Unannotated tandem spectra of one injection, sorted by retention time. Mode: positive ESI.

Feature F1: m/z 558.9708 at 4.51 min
{110.070 [89.2]  120.079 [15.3]  128.107 [13.0]  129.102 [19.0]  141.101 [16.8]  156.076 [100.0]  157.078 [12.0]  169.097 [25.4]  173.129 [26.2]  181.108 [12.7]  187.142 [15.5]  201.123 [22.6]  209.101 [18.2]  251.148 [10.8]  255.143 [19.1]  270.145 [14.3]  280.139 [19.6]  298.138 [16.0]  365.229 [13.8]  393.223 [20.2]  423.233 [32.1]  494.270 [11.6]}

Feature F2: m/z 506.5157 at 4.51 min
{102.054 [16.0]  103.053 [20.6]  110.071 [97.9]  120.080 [81.3]  129.101 [42.0]  138.065 [20.0]  141.102 [15.8]  169.096 [47.3]  176.106 [17.1]  181.107 [16.4]  186.091 [13.2]  199.106 [15.4]  209.103 [29.6]  223.155 [17.2]  226.118 [16.6]  251.147 [13.9]  262.130 [31.0]  280.139 [100.0]  281.141 [23.0]  308.168 [15.7]  365.224 [13.2]  393.225 [25.7]}

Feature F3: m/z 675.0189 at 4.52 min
{110.071 [69.2]  120.080 [40.6]  129.099 [29.1]  138.064 [14.5]  141.100 [18.1]  159.077 [15.9]  171.108 [16.0]  187.066 [16.4]  209.102 [27.4]  223.153 [14.6]  226.121 [19.6]  244.127 [19.7]  262.130 [23.1]  278.120 [17.9]  280.138 [100.0]  281.143 [20.9]  298.142 [21.5]  310.143 [17.8]  365.220 [16.6]  377.230 [26.4]  394.221 [18.9]  542.791 [17.5]}

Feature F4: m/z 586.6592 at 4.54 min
{120.080 [79.5]  129.102 [100.0]  155.080 [25.6]  186.085 [35.2]  187.071 [59.3]  199.108 [59.7]  201.125 [28.1]  213.126 [25.2]  226.115 [66.1]  227.102 [59.5]  233.163 [39.2]  240.097 [25.2]  242.184 [25.4]  258.161 [26.2]  326.175 [33.1]  389.250 [29.0]  430.190 [25.4]  508.319 [27.1]  518.306 [30.7]  537.320 [29.4]  548.360 [26.7]  558.010 [65.0]}

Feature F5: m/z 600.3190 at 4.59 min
{115.050 [31.2]  129.101 [56.2]  132.080 [43.7]  159.091 [90.1]  170.059 [87.5]  186.124 [52.5]  187.072 [39.8]  201.121 [23.2]  214.117 [29.7]  244.094 [53.2]  245.074 [28.4]  258.109 [27.7]  271.176 [25.5]  315.129 [48.7]  345.224 [77.5]  355.175 [49.2]  372.204 [30.2]  416.260 [44.4]  458.307 [53.5]  471.265 [26.4]  529.343 [100.0]  569.290 [24.8]}

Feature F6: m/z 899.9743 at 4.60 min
{129.101 [71.8]  159.092 [38.9]  185.091 [25.9]  186.120 [21.8]  199.110 [35.3]  214.117 [23.2]  216.134 [23.4]  226.118 [39.4]  227.099 [53.4]  256.164 [55.3]  269.123 [20.8]  315.203 [31.1]  327.193 [26.3]  345.225 [37.9]  355.174 [34.0]  372.203 [24.1]  471.270 [42.7]  472.272 [25.4]  567.358 [29.7]  568.289 [23.9]  772.428 [31.6]  899.978 [100.0]}

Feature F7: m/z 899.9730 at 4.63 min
{120.080 [29.9]  129.101 [100.0]  169.095 [24.7]  169.126 [23.5]  186.088 [27.6]  199.106 [52.0]  199.126 [30.6]  201.121 [20.4]  213.083 [20.7]  227.101 [42.5]  228.133 [22.8]  269.127 [36.4]  315.200 [34.7]  326.181 [26.4]  363.157 [23.5]  380.690 [21.4]  418.658 [20.7]  471.270 [29.4]  487.264 [30.2]  498.267 [23.3]  534.818 [22.3]  899.976 [39.9]}

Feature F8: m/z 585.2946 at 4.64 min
{110.070 [100.0]  120.080 [31.9]  129.102 [39.8]  136.072 [18.9]  169.132 [24.4]  173.093 [20.0]  175.124 [16.1]  187.145 [27.0]  189.084 [31.0]  199.105 [16.1]  215.138 [26.7]  217.081 [19.9]  223.155 [17.3]  234.127 [20.0]  239.148 [16.1]  241.076 [28.9]  251.153 [15.1]  353.671 [27.1]  367.671 [15.9]  415.252 [15.6]  475.992 [16.5]  558.014 [34.5]}

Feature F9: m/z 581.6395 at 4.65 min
{102.059 [27.5]  110.071 [100.0]  120.080 [51.8]  129.100 [66.6]  141.100 [32.9]  152.056 [28.0]  159.094 [28.8]  169.099 [28.5]  183.152 [24.4]  186.124 [25.4]  187.143 [58.5]  199.124 [26.2]  213.084 [37.8]  224.177 [28.0]  234.115 [39.9]  244.131 [29.0]  299.142 [26.7]  308.166 [29.0]  329.834 [22.3]  356.098 [24.9]  443.225 [22.5]  510.265 [27.0]}

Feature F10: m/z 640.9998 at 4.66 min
{129.101 [56.7]  155.078 [35.8]  159.093 [23.3]  185.130 [20.6]  213.088 [20.0]  225.166 [16.0]  226.117 [17.9]  227.101 [19.8]  228.105 [16.0]  229.118 [21.2]  258.150 [16.0]  263.142 [16.2]  301.989 [16.0]  307.991 [17.5]  374.018 [17.3]  374.181 [17.9]  381.175 [16.4]  393.967 [27.0]  437.792 [17.3]  550.296 [17.5]  582.004 [20.6]  602.020 [100.0]}

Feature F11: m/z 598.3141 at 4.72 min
{119.080 [19.5]  120.080 [20.4]  129.101 [21.1]  136.074 [100.0]  155.083 [13.9]  159.092 [42.8]  171.148 [85.1]  199.142 [32.6]  226.153 [16.2]  230.113 [20.3]  233.128 [15.7]  256.141 [22.8]  284.138 [22.0]  344.163 [13.4]  385.186 [13.1]  417.716 [54.7]  418.220 [13.8]  433.211 [16.2]  447.209 [13.2]  500.745 [13.3]  551.288 [20.6]  552.296 [14.4]}

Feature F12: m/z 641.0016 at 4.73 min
{120.081 [24.7]  121.084 [20.5]  129.101 [100.0]  155.080 [40.8]  183.107 [18.8]  199.106 [42.9]  213.084 [19.1]  226.116 [27.2]  227.101 [73.4]  228.169 [20.8]  230.110 [18.8]  242.112 [19.1]  306.364 [16.1]  339.199 [20.8]  455.977 [20.1]  471.266 [18.6]  518.243 [18.6]  540.000 [17.9]  545.285 [21.2]  563.279 [17.2]  566.369 [24.7]  602.024 [52.2]}

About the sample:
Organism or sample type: Homo sapiens
Mass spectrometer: maXis
Sample: material: gastrointestinal mucosal biopsy or stool; method: aqueous extract, maXis
Dataset: Human dataset
